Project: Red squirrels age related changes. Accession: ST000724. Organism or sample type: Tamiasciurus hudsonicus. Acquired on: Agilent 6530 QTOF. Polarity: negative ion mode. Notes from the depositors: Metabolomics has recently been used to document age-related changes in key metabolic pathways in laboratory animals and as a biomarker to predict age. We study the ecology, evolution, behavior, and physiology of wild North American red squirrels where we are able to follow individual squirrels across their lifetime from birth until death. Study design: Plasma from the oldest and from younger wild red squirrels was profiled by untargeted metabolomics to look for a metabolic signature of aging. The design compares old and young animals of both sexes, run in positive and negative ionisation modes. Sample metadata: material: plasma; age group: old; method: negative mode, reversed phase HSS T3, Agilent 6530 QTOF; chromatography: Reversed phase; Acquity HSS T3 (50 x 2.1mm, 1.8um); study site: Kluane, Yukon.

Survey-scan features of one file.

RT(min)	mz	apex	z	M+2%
24.08	459.348	6.7e3	1	-
24.08	580.496	2.9e3	1	-
24.08	820.567	2.2e3	1	-
24.09	501.452	2.7e3	1	-
24.10	720.520	9.9e3	1	11
24.10	833.520	9.8e3	1	-
24.10	687.545	2.4e3	1	-
24.10	817.558	3.1e3	-	-
24.10	681.531	2.7e3	1	18
24.11	877.531	2.6e3	-	-
24.12	786.510	4.2e3	1	-
24.12	942.547	3.2e3	1	20
24.12	653.584	2.7e3	1	-
24.12	864.534	2.7e3	-	-
24.12	507.274	2.5e3	1	-
24.14	812.546	1.2e4	1	-
24.14	880.535	2.0e3	1	-
24.14	163.897	1.8e3	-	-
24.15	600.521	9.6e3	1	13
24.15	710.595	2.8e3	1	-
24.15	908.522	2.6e3	1	-
24.15	590.491	2.1e3	-	-
24.15	788.975	8.9e3	-	-
24.15	986.531	3.3e3	1	-
24.15	362.946	2.1e3	-	-
24.16	750.544	2.0e3	-	-
24.17	778.521	1.7e3	1	59
24.18	491.360	8.4e3	1	16
24.18	598.506	2.3e3	1	-
24.20	568.495	4.2e3	1	-
24.20	982.748	3.7e3	1	23
24.20	559.473	2.1e3	1	-
24.20	407.315	7.6e3	1	-
24.20	468.256	6.1e3	1	13
24.20	487.259	5.8e3	1	44
24.20	793.520	2.3e3	1	-
24.21	685.527	1.8e3	1	-
24.23	720.500	3.4e3	1	19
24.23	787.534	1.9e3	-	-
24.25	773.581	1.3e4	1	12
24.25	868.533	1.1e4	1	17
24.25	858.513	2.4e3	1	38
24.25	841.558	2.2e3	-	-
24.26	936.519	2.4e3	1	20
24.27	738.617	3.0e3	-	-
24.27	362.946	2.8e3	1	-
24.27	163.899	2.5e3	-	-
24.28	365.342	5.8e3	1	-
24.28	900.577	5.8e3	1	19
24.28	838.562	3.0e3	1	-
24.28	538.296	2.2e3	1	-
24.29	776.546	8.5e3	1	-
24.29	962.536	3.2e3	1	-
24.29	884.523	2.6e3	-	-
24.30	144.923	8.0e3	-	-
24.30	814.559	6.0e3	1	-
24.30	812.528	2.9e3	1	-
24.30	477.305	2.2e3	-	-
24.32	134.867	2.4e3	-	-
24.32	147.926	1.8e3	-	-
24.34	840.533	1.0e4	1	-
24.34	173.926	7.5e3	-	-
24.34	732.499	2.9e3	1	-
24.35	918.547	8.2e3	1	-
24.35	698.912	1.8e3	-	-
24.35	761.582	1.1e4	-	-
24.35	866.550	2.5e3	1	-
24.35	944.564	2.0e3	1	23
24.37	704.525	2.5e3	1	-
24.37	844.550	1.7e3	1	25
24.38	770.514	1.0e4	1	17
24.39	912.505	1.9e3	1	-
24.40	555.443	4.1e3	1	-
24.41	708.498	6.6e3	1	-
24.45	772.533	4.9e3	1	-
24.48	876.576	1.3e4	1	-
24.49	722.515	1.0e4	1	-
24.49	888.550	3.5e3	-	-
24.50	814.560	9.1e3	1	-
24.50	572.483	5.9e3	1	37
24.50	726.510	4.3e3	1	27
24.50	870.549	1.0e4	1	15
24.50	173.928	7.9e3	-	-
24.51	706.540	1.7e3	1	-
24.52	129.936	6.7e3	-	-
24.52	836.580	4.4e3	1	16
24.52	439.415	3.2e3	1	-
24.52	938.526	1.8e3	1	30
24.53	920.563	8.2e3	1	20
24.53	710.515	3.9e3	1	13
24.54	842.548	1.3e4	1	47
24.54	353.343	4.2e3	1	-
24.55	776.527	5.6e3	1	20
24.56	790.553	4.7e3	1	-
24.56	832.527	2.9e3	-	-
24.59	786.565	1.7e3	-	-
24.61	134.868	2.4e3	-	-
24.63	902.592	3.3e3	1	22
24.64	896.564	1.1e4	1	17
24.64	864.576	5.9e3	1	-
24.64	964.551	1.7e3	1	27
24.66	526.276	3.2e3	1	28
24.67	608.526	1.2e4	1	10
24.67	473.400	4.0e3	1	-
24.67	835.556	3.4e3	-	-
24.67	598.498	2.7e3	1	46
24.67	131.046	2.3e3	-	-
24.67	101.024	2.2e3	-	-
24.67	142.928	2.1e3	-	-
24.67	691.533	1.8e3	-	-
24.68	734.514	1.3e4	1	-
24.68	843.575	5.9e3	-	-
24.68	808.519	5.1e3	1	-
24.68	743.535	4.8e3	-	-
24.68	844.563	4.6e3	-	-
24.68	102.935	4.0e3	-	-
24.68	788.531	3.7e3	-	-
24.68	789.550	3.7e3	-	-
24.68	821.547	3.3e3	-	-
24.68	98.939	3.1e3	-	-
24.68	920.565	3.0e3	-	-
24.68	110.976	2.8e3	-	-
24.68	800.558	2.6e3	1	-
24.68	225.062	2.4e3	-	-
24.68	221.946	2.4e3	-	-
24.68	806.556	2.2e3	1	-
24.68	447.253	2.0e3	1	-
24.68	850.561	2.0e3	-	-
24.68	391.288	2.0e3	1	-
24.68	403.166	1.9e3	-	-
24.68	507.274	1.9e3	1	-
24.68	293.177	1.8e3	-	-
24.68	794.559	1.8e3	1	-
24.69	885.550	1.0e4	1	-
24.69	705.390	9.0e3	1	46
24.69	834.541	8.3e3	-	-
24.69	486.278	7.7e3	1	30
24.69	861.551	7.6e3	1	17
24.69	339.200	6.8e3	1	10
24.69	483.274	6.6e3	1	-
24.69	859.535	5.1e3	1	-
24.69	192.929	5.0e3	-	-
24.69	857.523	4.7e3	1	-
24.69	621.305	4.6e3	1	-
24.69	798.601	4.6e3	1	-
24.69	255.232	4.5e3	-	-
24.69	179.056	4.1e3	-	-
24.69	134.890	3.6e3	-	-
24.69	279.233	3.5e3	1	-
24.69	755.544	3.3e3	-	-
24.69	912.457	3.0e3	-	-
24.69	845.551	2.9e3	-	-
24.69	756.554	2.7e3	1	36
24.69	714.516	2.6e3	-	-
24.69	337.204	2.5e3	1	-
24.69	148.930	2.5e3	-	-
24.69	281.248	2.5e3	-	-
24.69	465.423	2.5e3	-	-
24.69	911.568	2.3e3	-	-
24.69	194.925	2.1e3	-	-
24.69	477.304	2.0e3	-	-
24.69	351.251	1.9e3	-	-
24.69	912.549	1.9e3	-	-
24.69	431.192	1.8e3	-	-
24.69	530.272	1.8e3	-	-
24.70	116.928	1.2e4	1	13
24.70	647.446	1.1e4	1	42
24.70	832.524	9.9e3	-	-
24.70	736.527	9.2e3	1	39
24.70	760.528	4.5e3	1	48
24.70	283.264	4.0e3	1	-
24.70	478.296	3.5e3	1	-
24.70	744.549	2.9e3	-	-
24.70	362.237	2.7e3	-	-
24.70	323.219	2.2e3	-	-
24.70	136.894	2.0e3	-	-
24.70	916.618	1.7e3	1	-
24.70	870.446	7.4e3	1	51
24.70	119.036	6.2e3	1	-
24.70	134.892	4.5e3	-	-
24.70	307.195	4.3e3	1	-
24.70	868.567	4.2e3	1	-
24.70	562.297	4.1e3	1	-
24.70	386.237	3.5e3	1	-
24.70	870.553	3.3e3	-	-
24.70	132.935	3.0e3	-	-
24.70	504.251	2.3e3	-	-
24.70	804.556	2.0e3	-	-
24.71	128.950	3.3e3	-	-
24.71	906.596	1.8e3	1	-
24.71	946.579	1.8e3	1	-
24.71	115.920	1.7e3	-	-
24.72	574.498	7.9e3	1	45
24.72	512.281	2.9e3	1	-
24.72	134.865	2.7e3	-	-
24.72	113.989	2.0e3	-	-
24.73	908.568	3.3e3	1	28
24.73	836.578	3.2e3	1	26
24.74	738.625	6.2e3	1	-
24.75	628.552	5.2e3	1	12
24.75	846.556	3.9e3	1	-
24.75	132.868	2.5e3	-	-
24.76	922.577	3.8e3	1	-
24.76	786.567	2.3e3	1	-
24.77	884.558	5.3e3	-	-
24.77	806.550	4.7e3	1	50
24.77	845.566	2.2e3	-	-
24.80	710.514	4.3e3	-	-
24.81	596.526	4.9e3	1	12
24.81	736.527	3.5e3	-	-
24.81	914.521	2.3e3	1	24
24.84	812.581	1.2e4	1	17
24.85	712.528	4.1e3	-	-
24.85	713.542	2.8e3	1	-
24.85	801.612	7.1e3	-	-
24.85	802.603	4.4e3	-	-
24.85	967.004	1.8e3	-	-
24.86	817.559	2.6e3	-	-
24.87	862.588	4.3e3	1	-
24.90	788.582	5.5e3	1	-
24.91	700.530	9.5e3	1	12
24.91	890.525	3.4e3	1	24
24.92	872.565	1.3e4	1	17
24.92	435.346	6.1e3	1	-
24.92	515.291	3.1e3	1	43
24.92	436.347	1.9e3	-	-
24.92	326.189	1.8e3	-	-
24.93	496.286	5.7e3	-	-
24.93	540.313	2.6e3	1	-
24.93	940.550	2.2e3	1	19
24.93	798.549	2.1e3	-	-
24.93	147.927	1.7e3	-	-
24.94	174.954	4.0e3	-	-
24.94	231.931	2.3e3	-	-
24.94	824.580	2.2e3	1	46
24.95	217.952	9.5e3	-	-
24.95	163.898	1.9e3	-	-
24.95	159.947	1.9e3	-	-
24.96	906.586	2.9e3	1	18
24.98	868.565	1.1e4	1	52
24.98	964.536	2.3e3	1	-
24.99	946.580	9.5e3	1	25
24.99	218.954	2.1e3	-	-
25.00	339.200	8.8e3	1	8
25.00	858.532	2.9e3	-	-
25.00	119.909	1.8e3	-	-
25.01	842.591	5.1e3	1	-
25.01	789.612	5.1e3	-	-
25.01	882.604	2.3e3	-	-
25.02	814.598	8.1e3	1	-
25.02	762.544	7.0e3	-	-
25.02	820.564	4.0e3	-	-
25.02	898.578	3.2e3	1	-
25.02	866.591	2.0e3	1	-
25.02	822.564	2.0e3	-	-
25.03	922.580	6.7e3	1	-
25.04	712.529	5.2e3	1	-
25.04	753.556	1.8e3	-	-
25.05	649.461	5.1e3	1	44
25.05	940.537	2.6e3	1	25
25.05	903.600	1.8e3	1	-
25.05	774.544	1.0e4	1	-
25.05	778.541	3.1e3	1	-
25.05	794.569	1.7e3	1	-
25.09	804.557	2.4e3	1	-
25.12	738.543	1.2e4	1	16
25.12	559.473	3.4e3	1	-
25.14	762.543	9.5e3	1	17
25.15	833.598	6.6e3	-	-
25.15	712.528	4.6e3	1	-
25.15	816.555	2.4e3	1	-
25.17	714.541	4.2e3	1	-
25.18	714.544	4.3e3	1	-
25.19	750.545	1.2e4	1	-
25.20	774.544	1.2e4	1	-
25.20	916.539	3.6e3	1	30
25.20	810.528	3.1e3	1	-
25.20	780.555	2.6e3	1	22
25.20	776.557	4.5e3	1	-
25.20	600.512	4.1e3	1	40
25.20	836.580	2.5e3	1	-
25.21	842.589	2.3e3	1	-
25.22	898.579	1.1e4	1	19
25.22	922.580	2.7e3	1	-
25.23	883.591	2.2e3	-	-
25.24	792.553	7.0e3	1	-
25.24	870.581	2.9e3	1	61
25.24	966.565	2.7e3	-	-
25.25	948.594	2.6e3	1	26
25.25	764.573	1.8e3	1	-
25.25	860.548	2.8e3	-	-
25.26	788.578	2.2e3	1	30
25.27	769.556	2.2e3	-	-
25.27	102.939	1.8e3	-	-
25.28	129.936	1.1e4	-	-
25.28	700.529	4.4e3	1	14
25.29	173.928	1.3e4	-	-
25.29	859.538	4.3e3	-	-
25.29	888.562	3.7e3	1	34
25.30	858.614	6.6e3	-	-
25.30	886.576	3.7e3	-	-
25.30	808.563	2.7e3	1	-
25.31	467.448	2.0e3	1	-
25.32	864.609	3.6e3	1	20
25.32	231.931	3.3e3	-	-
25.33	814.596	8.4e3	1	16
25.34	862.591	4.3e3	1	-
25.34	362.946	2.5e3	-	-
25.35	804.580	2.4e3	-	-
25.35	882.593	2.1e3	-	-
25.35	119.908	5.3e3	1	-
25.35	794.537	4.5e3	-	-
25.35	840.611	3.6e3	1	-
25.36	936.593	2.7e3	1	-
25.37	842.542	5.1e3	1	-
25.38	859.562	4.7e3	-	-
25.39	790.596	1.1e4	1	20
25.39	892.605	2.4e3	1	-
25.40	780.561	3.7e3	1	27
25.40	675.476	2.3e3	1	47
25.40	992.579	2.1e3	-	-
25.40	925.597	5.6e3	-	-
25.41	173.929	1.1e4	-	-
25.41	859.583	5.1e3	-	-
25.41	685.505	4.2e3	1	12
25.42	871.601	3.5e3	1	30
25.43	846.583	1.0e4	1	44
25.43	762.544	1.9e3	1	-
25.44	870.585	4.2e3	-	-
25.44	872.590	2.3e3	1	-
25.44	702.545	2.1e3	1	-
25.45	636.558	7.5e3	1	13
25.45	756.556	4.0e3	1	16
25.45	948.595	3.7e3	1	23
25.45	637.560	3.1e3	1	-
25.45	838.598	9.0e3	1	-
25.45	839.599	5.2e3	-	-
25.46	661.505	5.6e3	1	15
25.46	626.529	2.1e3	1	42
25.48	943.557	2.3e3	-	-
25.49	924.594	1.0e4	-	-
25.49	651.476	6.0e3	1	42
25.50	859.593	4.6e3	-	-
25.50	818.534	6.5e3	1	-
25.50	860.560	2.5e3	-	-
25.51	942.555	3.1e3	-	-
25.51	850.474	2.6e3	1	29
25.51	102.941	2.0e3	-	-
25.51	796.573	2.0e3	-	-
25.51	800.560	1.8e3	1	-
25.54	864.609	3.7e3	1	23
25.54	936.590	2.6e3	1	-
25.54	780.557	2.1e3	1	-
25.55	874.579	2.6e3	1	30
25.55	796.563	2.4e3	1	47
25.55	814.597	2.4e3	1	-
25.55	914.570	1.9e3	-	-
25.57	656.583	5.6e3	1	13
25.57	876.486	1.8e3	1	-
25.58	646.555	4.2e3	1	50
25.58	742.531	3.5e3	1	22
25.59	794.535	3.2e3	1	-
25.59	930.547	1.9e3	1	-
25.60	912.590	6.5e3	1	-
25.60	834.575	4.6e3	-	-
25.61	153.868	2.1e3	-	-
25.61	980.573	2.0e3	1	48
25.61	836.580	2.2e3	-	-
25.61	902.563	2.1e3	1	-
25.62	174.953	4.1e3	-	-
25.62	866.627	2.4e3	1	-
25.62	906.612	1.8e3	1	-
25.63	339.200	9.1e3	1	-
25.65	898.580	2.0e3	-	-
25.65	976.585	2.0e3	1	24
25.66	908.600	6.2e3	1	16
25.67	651.476	5.8e3	1	40
25.67	661.505	3.3e3	1	-
25.67	614.528	2.9e3	1	52
25.67	888.552	2.0e3	-	-
25.68	624.557	3.9e3	1	-
25.69	820.553	7.0e3	1	-
25.69	829.643	4.3e3	-	-
25.71	852.487	2.8e3	1	-
25.71	788.559	1.8e3	1	45
25.71	918.554	4.3e3	-	-
25.71	415.225	2.0e3	-	-
25.72	802.575	1.9e3	1	-
25.74	919.557	3.0e3	-	-
25.75	816.613	1.2e4	1	17
25.75	904.541	1.8e3	1	-
25.76	794.570	3.4e3	1	-
25.76	882.623	8.9e3	1	32
25.76	147.927	2.1e3	-	-
25.77	561.489	2.5e3	1	-
25.78	173.928	1.2e4	-	-
25.79	174.952	3.8e3	-	-
25.79	796.553	3.8e3	1	17
25.79	890.566	3.1e3	1	49
25.80	968.580	3.7e3	1	-
